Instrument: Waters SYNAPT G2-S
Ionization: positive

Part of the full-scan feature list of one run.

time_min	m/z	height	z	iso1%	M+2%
13.96	687.505	1.4e3	1	50	-
13.96	565.320	1.3e3	-	-	-
13.96	603.300	9.7e2	-	-	-
13.96	928.731	5.8e2	-	-	-
13.96	505.396	5.2e2	-	-	-
13.96	787.498	5.1e2	-	-	-
13.96	400.385	4.7e2	-	-	-
13.96	482.411	4.5e2	-	-	-
13.96	893.562	4.3e2	-	-	-
13.96	628.884	3.9e2	-	-	-
14.02	629.345	3.3e3	1	25	10
14.02	607.361	3.1e3	1	34	17
14.02	665.418	1.7e3	-	-	-
14.02	270.283	1.5e3	-	-	-
14.02	551.510	1.4e3	-	-	-
14.02	645.317	7.8e2	-	-	-
14.02	494.398	6.5e2	-	-	-
14.02	590.533	5.9e2	-	-	-
14.02	782.581	5.5e2	-	-	-
14.02	573.497	4.5e2	-	-	-
14.02	796.529	4.2e2	-	-	-
14.02	314.281	4.0e2	-	-	-
14.05	869.565	1.4e3	-	-	-
14.05	645.553	1.4e3	-	-	-
14.05	665.413	1.3e3	-	-	-
14.05	851.508	7.7e2	1	55	-
14.05	943.494	7.6e2	1	53	-
14.05	884.538	6.6e2	-	-	-
14.05	282.283	6.2e2	-	-	-
14.05	631.502	6.0e2	-	-	-
14.05	928.551	5.0e2	-	-	-
14.05	171.152	4.2e2	-	-	-
14.05	867.715	3.9e2	-	-	-
14.09	589.490	8.0e2	-	-	-
14.09	929.540	6.6e2	-	-	-
14.09	533.425	6.0e2	-	-	-
14.09	899.517	5.6e2	1	66	44
14.09	617.520	5.6e2	-	-	-
14.09	869.728	5.6e2	-	-	-
14.09	739.530	5.2e2	-	-	-
14.09	906.546	4.9e2	-	-	-
14.09	616.545	3.9e2	-	-	-
14.12	834.536	5.9e3	1	48	-
14.12	932.633	3.7e3	-	-	-
14.12	383.336	2.1e3	-	-	-
14.12	467.379	1.3e3	-	-	-
14.12	589.526	1.2e3	-	-	-
14.12	907.545	1.2e3	-	-	-
14.12	628.507	1.1e3	1	36	-
14.12	797.544	1.1e3	1	57	-
14.12	771.512	8.7e2	-	-	-
14.12	936.571	7.8e2	-	-	-
14.12	343.267	7.1e2	-	-	-
14.12	111.094	6.6e2	-	-	-
14.12	875.526	6.2e2	-	-	-
14.12	923.515	6.2e2	-	-	-
14.12	566.325	4.9e2	-	-	-
14.12	896.545	4.7e2	-	-	-
14.12	399.364	4.7e2	-	-	-
14.12	808.602	4.4e2	-	-	-
14.15	627.543	5.0e5	1	42	9
14.15	812.553	2.7e4	-	-	-
14.15	945.629	4.2e3	1	51	19
14.15	604.545	2.6e3	-	-	-
14.15	850.508	2.2e3	-	-	-
14.15	860.545	2.0e3	1	34	-
14.15	493.395	1.7e3	-	-	-
14.15	611.547	1.4e3	-	-	-
14.15	932.541	1.1e3	-	-	-
14.15	649.525	6.9e2	1	44	-
14.15	795.527	6.6e2	-	-	-
14.15	369.356	6.4e2	-	-	-
14.15	772.529	6.4e2	-	-	-
14.15	663.462	5.9e2	-	-	-
14.15	628.453	5.8e2	-	-	-
14.15	793.684	5.8e2	-	-	-
14.15	883.714	5.3e2	-	-	-
14.15	604.305	4.9e2	-	-	-
14.15	890.586	4.8e2	-	-	-
14.15	327.239	4.7e2	-	-	-
14.15	870.575	4.5e2	-	-	-
14.15	834.620	4.5e2	-	-	-
14.15	881.532	3.9e2	-	-	-
14.19	909.558	8.2e4	1	48	15
14.19	925.531	2.0e4	1	52	24
14.19	653.553	1.0e4	1	36	10
14.19	577.526	8.8e3	1	41	10
14.19	766.664	2.6e3	1	58	24
14.19	949.530	1.3e3	-	-	-
14.19	745.507	1.0e3	1	45	34
14.19	781.574	8.9e2	-	-	-
14.19	947.515	8.5e2	1	43	-
14.19	549.495	6.4e2	1	39	-
14.19	586.536	6.0e2	-	-	-
14.19	788.551	5.9e2	-	-	-
14.19	911.743	5.5e2	-	-	-
14.19	600.516	5.3e2	-	-	-
14.19	853.581	5.3e2	-	-	-
14.19	628.423	5.0e2	3	139	-
14.19	929.762	4.7e2	-	-	-
